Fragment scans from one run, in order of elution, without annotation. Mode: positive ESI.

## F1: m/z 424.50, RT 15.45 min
(267.121,5), (369.269,4), (376.258,25), (377.259,6), (387.185,4), (409.159,17), (409.279,11), (411.289,4), (414.214,100), (415.217,35), (416.214,14), (417.215,8), (421.239,5), (421.313,11)

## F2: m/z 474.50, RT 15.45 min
(141.018,4), (177.039,7), (341.018,10), (385.311,5), (429.087,7), (429.301,100), (430.304,34), (431.303,7), (441.317,5), (445.119,8), (446.118,5), (447.311,11), (465.325,10), (466.323,5)

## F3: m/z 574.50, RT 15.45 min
(551.307,17), (553.256,100), (554.267,28), (555.282,17), (556.409,19), (557.284,29), (557.401,18), (558.276,18), (561.320,36), (563.333,29), (564.346,28), (566.383,23), (568.289,18), (571.302,24)

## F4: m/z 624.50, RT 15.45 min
(221.084,24), (299.139,29), (355.070,83), (356.069,28), (601.317,40), (603.313,41), (604.352,25), (610.180,100), (611.183,52), (612.181,55), (613.330,47), (614.329,31), (615.307,41), (616.457,34)

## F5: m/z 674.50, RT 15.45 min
(280.261,100), (298.272,75), (341.013,26), (429.084,40), (651.367,66), (652.356,54), (653.374,32), (654.393,27), (655.315,27), (657.278,31), (657.334,28), (659.372,34), (661.350,39), (662.323,27)

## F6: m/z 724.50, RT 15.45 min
(358.293,52), (398.240,82), (409.163,61), (425.132,100), (702.463,37), (703.393,63), (704.409,52), (705.137,43), (708.404,47), (709.428,60), (710.423,75), (711.369,52), (713.413,37), (722.421,56)

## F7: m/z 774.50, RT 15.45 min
(376.259,13), (393.283,9), (398.244,23), (414.216,100), (415.217,34), (416.219,15), (751.507,9), (757.377,8), (758.221,10), (759.231,10), (759.400,9), (764.353,15), (767.393,12), (769.313,16)

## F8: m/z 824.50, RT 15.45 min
(425.142,80), (802.388,57), (805.423,74), (806.495,72), (809.468,100), (810.537,55), (811.423,57), (812.471,74), (813.479,62), (814.574,62), (816.526,58), (817.407,69), (820.401,96), (822.411,77)

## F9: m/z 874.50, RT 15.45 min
(398.238,88), (414.210,83), (817.370,65), (850.581,62), (857.206,62), (857.405,100), (858.564,72), (859.439,62), (859.874,57), (861.381,82), (863.285,74), (866.505,62), (870.494,65), (871.264,75)

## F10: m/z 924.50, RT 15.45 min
(416.207,59), (429.303,69), (898.921,60), (903.066,73), (906.259,63), (909.976,68), (910.524,63), (911.475,88), (913.926,68), (916.020,68), (917.331,100), (919.963,71), (920.474,69), (920.844,66)

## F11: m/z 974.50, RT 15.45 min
(120.078,43), (416.214,100), (515.300,43), (702.343,64), (951.442,43), (951.535,45), (953.524,55), (967.387,61), (967.589,45), (969.090,77), (969.277,45), (970.420,42), (971.022,65), (972.914,67)

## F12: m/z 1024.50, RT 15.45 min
(416.216,100), (702.336,41), (1000.964,42), (1002.857,39), (1007.484,46), (1008.583,63), (1011.382,63), (1012.844,54), (1014.935,36), (1016.782,39), (1020.344,56), (1021.543,44), (1022.587,44), (1022.787,44)

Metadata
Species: Homo sapiens
Acquired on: TripleTOF 5600+
This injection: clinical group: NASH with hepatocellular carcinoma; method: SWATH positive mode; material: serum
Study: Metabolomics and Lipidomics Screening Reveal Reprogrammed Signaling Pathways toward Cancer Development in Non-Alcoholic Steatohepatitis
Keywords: NASH, HCC, Cancer, Metabolomics
